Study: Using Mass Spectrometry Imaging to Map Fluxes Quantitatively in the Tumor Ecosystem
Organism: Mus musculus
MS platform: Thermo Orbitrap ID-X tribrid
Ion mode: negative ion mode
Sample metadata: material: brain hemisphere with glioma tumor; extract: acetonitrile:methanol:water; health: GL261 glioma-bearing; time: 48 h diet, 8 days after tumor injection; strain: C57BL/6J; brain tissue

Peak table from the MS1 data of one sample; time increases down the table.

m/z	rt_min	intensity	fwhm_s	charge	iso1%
603.111	6.07	4.9e3	10	1	62
846.117	6.07	4.8e3	7	-	-
93.973	6.07	4.8e3	9	-	-
149.986	6.07	4.1e3	10	-	-
750.077	6.07	2.5e3	11	-	-
853.139	6.07	2.3e3	9	-	-
445.981	6.07	2.2e3	11	-	-
86.514	6.07	1.9e3	9	-	-
174.016	6.10	2.7e4	7	-	-
171.006	6.10	2.0e4	7	-	-
163.052	6.10	2.0e4	7	-	-
130.051	6.10	1.7e4	7	-	-
125.004	6.10	1.6e4	14	-	-
161.045	6.10	1.3e4	10	-	-
167.997	6.10	7.0e3	12	-	-
124.001	6.10	5.5e3	10	-	-
124.013	6.10	4.7e3	12	-	-
124.016	6.10	3.9e3	10	-	-
124.015	6.10	3.5e3	14	-	-
79.955	6.10	3.4e3	9	-	-
200.032	6.13	3.0e4	5	-	-
96.977	6.13	1.3e4	15	-	-
194.906	6.13	6.7e3	23	-	-
105.936	6.13	4.7e3	10	-	-
207.990	6.13	4.0e3	18	-	-
335.095	6.13	3.0e3	20	-	-
162.049	6.16	1.8e4	12	-	-
156.006	6.16	1.3e4	10	-	-
166.062	6.16	1.2e4	10	-	-
96.970	6.16	6.1e3	14	-	-
184.037	6.16	5.1e3	10	-	-
197.022	6.19	3.7e4	10	1	14
167.066	6.19	2.5e4	10	-	-
91.021	6.19	2.0e4	12	-	-
302.101	6.19	1.2e4	10	-	-
152.996	6.19	8.8e3	10	-	-
155.042	6.19	7.2e3	12	-	-
277.059	6.19	5.3e3	9	-	-
125.001	6.19	3.5e3	9	-	-
161.045	6.22	3.6e4	10	-	-
436.108	6.22	3.4e4	10	-	-
164.056	6.22	2.5e4	7	-	-
434.101	6.22	2.2e4	10	-	-
93.001	6.22	2.1e4	14	-	-
433.098	6.22	2.1e4	9	-	-
112.985	6.22	1.9e4	23	-	-
154.541	6.22	1.9e4	5	-	-
437.111	6.22	1.8e4	9	1	44
386.146	6.22	1.5e4	7	-	-
431.092	6.22	1.5e4	9	1	43
305.111	6.22	1.4e4	10	-	-
245.090	6.22	1.3e4	10	-	-
242.080	6.22	1.2e4	9	-	-
149.053	6.22	9.8e3	14	-	-
125.018	6.22	6.6e3	9	-	-
116.072	6.22	5.2e3	21	-	-
99.020	6.22	5.0e3	12	-	-
303.104	6.22	5.0e3	9	-	-
226.049	6.22	4.8e3	9	-	-
319.126	6.22	4.7e3	10	-	-
171.139	6.22	4.3e3	12	-	-
292.080	6.22	3.2e3	10	-	-
96.976	6.22	2.9e3	51	-	-
392.201	6.25	3.7e4	7	-	-
103.039	6.25	3.7e4	5	-	-
155.043	6.25	3.4e4	7	2	32
193.073	6.25	3.1e4	7	-	-
309.079	6.25	2.8e4	7	-	-
126.905	6.25	2.7e4	14	-	-
132.048	6.25	2.7e4	7	-	-
314.092	6.25	2.5e4	9	-	-
195.079	6.25	2.5e4	5	-	-
95.980	6.25	2.2e4	14	-	-
131.059	6.25	2.1e4	9	-	-
131.044	6.25	1.9e4	14	-	-
306.069	6.25	1.8e4	9	-	-
573.231	6.25	1.8e4	7	-	-
571.226	6.25	1.8e4	5	-	-
277.106	6.25	1.7e4	9	-	-
152.534	6.25	1.7e4	7	-	-
435.105	6.25	1.7e4	10	-	-
283.114	6.25	1.6e4	7	-	-
276.102	6.25	1.6e4	9	-	-
101.024	6.25	1.5e4	19	-	-
225.091	6.25	1.4e4	7	-	-
130.042	6.25	1.3e4	7	-	-
572.228	6.25	1.3e4	7	-	-
133.072	6.25	1.3e4	9	-	-
191.066	6.25	1.2e4	5	-	-
619.181	6.25	1.1e4	5	-	-
293.176	6.25	1.1e4	14	-	-
145.014	6.25	9.9e3	12	-	-
104.043	6.25	9.9e3	15	-	-
152.044	6.25	9.4e3	10	-	-
223.084	6.25	9.3e3	10	-	-
74.991	6.25	9.0e3	9	-	-
330.114	6.25	8.9e3	9	-	-
226.094	6.25	8.3e3	7	-	-
228.081	6.25	8.2e3	10	-	-
278.109	6.25	7.9e3	9	-	-
237.125	6.25	7.9e3	12	-	-
333.075	6.25	7.8e3	5	-	-
156.046	6.25	7.7e3	7	-	-
209.030	6.25	7.5e3	10	-	-
178.051	6.25	7.4e3	15	-	-
281.249	6.25	6.6e3	12	-	-
566.190	6.25	6.0e3	5	-	-
568.195	6.25	5.9e3	5	-	-
114.936	6.25	5.9e3	12	-	-
222.080	6.25	5.8e3	7	-	-
284.268	6.25	5.5e3	10	-	-
117.019	6.25	5.1e3	15	-	-
316.110	6.25	5.1e3	9	-	-
107.934	6.25	4.9e3	12	-	-
221.077	6.25	4.9e3	7	-	-
253.217	6.25	4.6e3	9	-	-
77.773	6.25	4.1e3	9	-	-
331.117	6.25	3.7e3	9	-	-
97.028	6.25	3.1e3	12	-	-
145.051	6.25	3.0e3	17	-	-
202.079	6.25	2.9e3	7	-	-
173.495	6.27	2.9e4	22	-	-
667.119	6.27	2.9e4	9	1	34
154.040	6.27	2.8e4	9	-	-
128.035	6.27	2.4e4	17	-	-
662.103	6.27	2.0e4	10	1	31
153.538	6.27	1.9e4	9	-	-
672.134	6.27	1.8e4	9	-	-
102.056	6.27	1.6e4	7	-	-
275.099	6.27	1.6e4	9	-	-
673.139	6.27	1.3e4	10	-	-
154.947	6.27	1.3e4	10	-	-
125.900	6.27	1.2e4	10	-	-
413.201	6.27	1.2e4	5	-	-
621.186	6.27	1.2e4	7	-	-
105.936	6.27	1.2e4	10	-	-
620.184	6.27	1.2e4	7	-	-
671.130	6.27	1.1e4	7	-	-
674.144	6.27	9.9e3	12	-	-
90.028	6.27	9.6e3	22	-	-
274.096	6.27	9.6e3	9	-	-
622.192	6.27	9.5e3	7	-	-
623.194	6.27	8.7e3	7	-	-
272.089	6.27	8.6e3	9	-	-
157.123	6.27	8.4e3	21	-	-
175.025	6.27	7.9e3	12	-	-
666.116	6.27	7.8e3	9	-	-
181.045	6.27	7.7e3	12	-	-
75.009	6.27	7.7e3	12	-	-
327.103	6.27	7.4e3	10	-	-
89.037	6.27	7.2e3	10	-	-
332.072	6.27	6.8e3	7	-	-
343.097	6.27	6.6e3	5	-	-
99.926	6.27	6.5e3	9	-	-
664.111	6.27	6.3e3	9	-	-
331.068	6.27	6.2e3	7	-	-
618.177	6.27	6.1e3	7	-	-
410.172	6.27	5.9e3	7	-	-
121.029	6.27	5.8e3	19	-	-
125.899	6.27	5.6e3	14	-	-
273.092	6.27	5.5e3	9	-	-
219.051	6.27	5.0e3	14	-	-
798.189	6.27	4.9e3	7	-	-
332.121	6.27	4.6e3	9	-	-
803.205	6.27	4.6e3	5	-	-
177.040	6.27	4.4e3	10	-	-
127.897	6.27	3.8e3	16	-	-
84.009	6.27	3.5e3	14	-	-
133.014	6.27	3.4e3	16	-	-
87.004	6.27	3.3e3	17	-	-
116.035	6.27	3.1e3	19	-	-
330.065	6.27	2.7e3	16	-	-
103.059	6.30	3.0e4	5	-	-
190.063	6.30	2.6e4	10	-	-
103.004	6.30	1.9e4	5	-	-
129.039	6.30	1.7e4	7	-	-
108.012	6.30	1.7e4	7	-	-
412.198	6.30	1.1e4	7	-	-
85.030	6.30	1.1e4	17	-	-
130.066	6.30	1.0e4	7	-	-
670.128	6.30	9.5e3	10	-	-
189.060	6.30	8.7e3	10	-	-
188.056	6.30	8.2e3	12	-	-
173.009	6.30	6.2e3	7	-	-
189.040	6.30	5.0e3	19	-	-
135.030	6.30	4.6e3	19	-	-
180.042	6.30	4.2e3	7	-	-
128.035	6.33	3.1e4	17	-	-
132.029	6.33	1.3e4	9	-	-
171.038	6.33	7.4e3	7	-	-
151.056	6.33	5.4e3	10	-	-
819.189	6.33	3.2e3	7	-	-
103.059	6.36	3.7e4	7	-	-
153.067	6.36	1.4e4	12	-	-
131.026	6.36	1.3e4	10	-	-
130.023	6.36	9.7e3	12	-	-
150.053	6.36	7.5e3	5	-	-
324.111	6.36	6.0e3	11	-	-
231.062	6.36	4.1e3	11	-	-
87.036	6.36	3.7e3	11	-	-
237.083	6.36	3.3e3	7	-	-
103.004	6.39	2.9e4	7	-	-
133.033	6.39	1.4e4	24	-	-
323.108	6.39	8.4e3	11	-	-
321.102	6.39	7.5e3	11	-	-
172.041	6.39	6.0e3	14	-	-
149.050	6.39	5.8e3	9	-	-
150.054	6.39	5.7e3	12	-	-
173.045	6.39	5.7e3	16	-	-
233.069	6.39	3.8e3	7	-	-
322.105	6.42	1.1e4	9	-	-
106.068	6.42	9.9e3	11	-	-
320.098	6.42	6.5e3	11	-	-
325.115	6.42	2.2e3	9	-	-
134.036	6.48	3.3e4	14	-	-
134.064	6.48	1.7e4	7	-	-
160.060	6.48	1.7e4	12	-	-
132.068	6.51	3.2e4	10	-	-
132.057	6.51	2.9e4	9	-	-
129.058	6.51	2.8e4	9	-	-
145.060	6.51	2.7e4	5	-	-
308.083	6.51	1.8e4	8	-	-
127.051	6.51	1.5e4	10	-	-
92.034	6.51	1.3e4	12	-	-
128.055	6.51	9.9e3	7	-	-
172.061	6.51	9.8e3	5	-	-
177.047	6.53	3.3e4	15	-	-
311.093	6.53	3.1e4	14	-	-
131.065	6.53	2.9e4	10	-	-
310.090	6.53	1.9e4	14	-	-
306.077	6.53	1.4e4	15	-	-
147.030	6.53	1.3e4	22	-	-
75.962	6.53	1.2e4	39	-	-
98.025	6.53	8.9e3	15	-	-
75.009	6.53	8.6e3	21	-	-
178.060	6.56	3.6e4	12	-	-
283.264	6.56	3.3e4	15	1	17
166.054	6.56	3.0e4	17	-	-
112.052	6.56	2.5e4	21	-	-
96.978	6.56	1.7e4	19	-	-
376.087	6.56	1.7e4	10	-	-
101.024	6.56	1.6e4	21	-	-
142.051	6.56	1.6e4	12	-	-
116.026	6.56	1.6e4	12	-	-
180.069	6.56	1.5e4	12	-	-
382.108	6.56	1.5e4	10	-	-
115.050	6.56	1.5e4	12	-	-
156.946	6.56	1.4e4	17	-	-
383.111	6.56	1.3e4	10	-	-
83.025	6.56	1.3e4	17	-	-
115.004	6.56	1.3e4	12	-	-
536.168	6.56	1.2e4	7	-	-
116.054	6.56	1.2e4	10	-	-
159.040	6.56	1.2e4	10	-	-
196.023	6.56	9.0e3	7	-	-
544.196	6.56	8.9e3	7	-	-
161.047	6.56	8.8e3	12	-	-
361.120	6.56	8.5e3	8	-	-
346.056	6.56	7.7e3	15	-	-
337.087	6.56	7.6e3	10	-	-
87.009	6.56	7.3e3	19	-	-
371.070	6.56	6.7e3	10	-	-
85.030	6.56	6.6e3	39	-	-
96.009	6.56	5.5e3	19	-	-
78.960	6.56	5.0e3	10	-	-
202.079	6.56	4.3e3	8	-	-
174.046	6.59	3.7e4	8	-	-
353.102	6.59	3.5e4	10	-	-
117.030	6.59	2.9e4	10	-	-
381.104	6.59	2.8e4	10	-	-
119.017	6.59	2.7e4	10	-	-
131.054	6.59	2.6e4	12	-	-
202.043	6.59	2.6e4	8	-	-
117.057	6.59	2.5e4	10	-	-
114.020	6.59	2.3e4	10	-	-
377.091	6.59	2.3e4	10	-	-
541.186	6.59	2.3e4	8	-	-
228.064	6.59	2.2e4	10	-	-
380.101	6.59	2.2e4	10	-	-
379.097	6.59	2.2e4	10	-	-
162.050	6.59	2.0e4	10	-	-
538.175	6.59	1.9e4	8	-	-
540.182	6.59	1.8e4	10	-	-
542.189	6.59	1.8e4	10	-	-
118.014	6.59	1.7e4	12	-	-
160.044	6.59	1.6e4	10	-	-
537.172	6.59	1.6e4	7	-	-
539.178	6.59	1.6e4	10	-	-
375.084	6.59	1.5e4	10	-	-
543.192	6.59	1.5e4	8	-	-
117.010	6.59	1.4e4	10	-	-
112.040	6.59	1.3e4	7	-	-
175.038	6.59	1.3e4	12	-	-
74.991	6.59	1.3e4	13	-	-
77.970	6.59	1.2e4	26	-	-
200.036	6.59	1.2e4	12	-	-
116.072	6.59	1.2e4	12	-	-
74.024	6.59	1.1e4	8	-	-
293.176	6.59	1.1e4	15	-	-
92.022	6.59	1.1e4	33	-	-
156.030	6.59	1.0e4	10	-	-
351.095	6.59	1.0e4	8	-	-
144.975	6.59	7.9e3	15	-	-
95.962	6.59	7.9e3	10	-	-
178.064	6.59	7.6e3	7	-	-
363.127	6.59	7.5e3	10	-	-
159.030	6.59	6.9e3	10	-	-
114.047	6.59	6.7e3	14	-	-
237.125	6.59	6.7e3	17	-	-
334.077	6.59	6.6e3	15	-	-
93.019	6.59	6.4e3	19	-	-
148.040	6.59	5.5e3	17	-	-
80.965	6.59	5.0e3	19	-	-
104.063	6.62	3.6e4	7	-	-
161.046	6.62	3.2e4	10	-	-
174.957	6.62	2.9e4	15	-	-
361.129	6.62	2.5e4	10	-	-
180.055	6.62	2.4e4	14	-	-
95.980	6.62	2.2e4	17	-	-
180.068	6.62	2.0e4	12	-	-
352.099	6.62	2.0e4	8	-	-
179.064	6.62	2.0e4	12	-	-
378.094	6.62	1.9e4	10	-	-
178.061	6.62	1.7e4	8	-	-
181.058	6.62	1.5e4	14	-	-
174.048	6.62	1.3e4	8	-	-
94.979	6.62	1.1e4	15	-	-
374.081	6.62	1.1e4	8	-	-
115.023	6.62	1.1e4	12	-	-
180.071	6.62	1.1e4	8	-	-
242.080	6.62	1.1e4	10	-	-
349.089	6.62	9.5e3	10	-	-
168.043	6.62	8.5e3	10	-	-
177.058	6.62	7.8e3	8	-	-
270.812	6.62	7.7e3	17	-	-
244.056	6.62	7.4e3	12	-	-
336.084	6.62	6.9e3	10	-	-
73.021	6.62	5.8e3	15	-	-
234.924	6.62	5.6e3	17	-	-
279.986	6.62	5.0e3	15	-	-
131.035	6.65	2.2e4	10	-	-
117.019	6.65	1.9e4	7	-	-
201.040	6.65	9.8e3	12	-	-
121.041	6.65	6.4e3	15	-	-
99.020	6.65	6.3e3	7	-	-
96.985	6.65	5.7e3	15	-	-
91.040	6.65	4.4e3	21	-	-
74.025	6.67	2.4e4	7	-	-
93.001	6.67	2.3e4	22	-	-
207.051	6.67	1.3e4	19	-	-
172.958	6.67	1.3e4	21	-	-
385.058	6.67	1.3e4	10	-	-
157.123	6.67	1.2e4	32	-	-
76.031	6.67	1.1e4	12	-	-
78.967	6.67	8.3e3	33	-	-
281.249	6.67	7.6e3	15	-	-
166.029	6.67	7.5e3	5	-	-
773.131	6.67	6.6e3	7	-	-
92.025	6.67	6.0e3	7	-	-
93.009	6.67	4.6e3	12	-	-
171.006	6.70	3.2e4	7	1	18
177.041	6.70	2.4e4	9	-	-
382.550	6.70	1.2e4	9	-	-
76.039	6.70	1.1e4	7	-	-
385.561	6.70	1.1e4	7	2	66
75.036	6.70	9.3e3	5	-	-
766.108	6.70	9.0e3	7	-	-
771.124	6.70	8.0e3	12	-	-
772.128	6.70	7.9e3	7	-	-
774.133	6.70	6.6e3	5	-	-
118.051	6.70	3.6e3	12	-	-
770.118	6.70	3.4e3	5	-	-
116.035	6.70	2.5e3	18	-	-
154.947	6.73	1.3e4	21	-	-
75.028	6.73	1.3e4	5	-	-
173.496	6.73	1.0e4	16	-	-
100.986	6.73	5.5e3	24	-	-
145.014	6.73	4.9e3	14	-	-
308.076	6.73	4.0e3	7	-	-
103.022	6.73	3.8e3	9	-	-
300.049	6.73	3.5e3	14	-	-
123.037	6.73	2.6e3	7	-	-
194.906	6.76	2.5e4	7	-	-
76.040	6.76	1.7e4	7	-	-
116.046	6.76	1.1e4	5	-	-
74.033	6.76	7.8e3	11	-	-
73.029	6.76	5.7e3	11	-	-
152.046	6.76	5.5e3	5	-	-
219.051	6.76	3.2e3	14	-	-
102.019	6.76	3.0e3	7	-	-
229.083	6.76	2.2e3	7	-	-
135.029	6.76	2.2e3	20	-	-
251.994	6.76	1.9e3	7	-	-
328.045	6.79	3.8e4	11	-	-
327.042	6.79	2.0e4	11	-	-
332.059	6.79	2.0e4	11	-	-
326.039	6.79	1.5e4	9	-	-
278.001	6.79	4.7e3	7	-	-
195.906	6.79	4.1e3	9	-	-
118.918	6.79	4.0e3	13	-	-
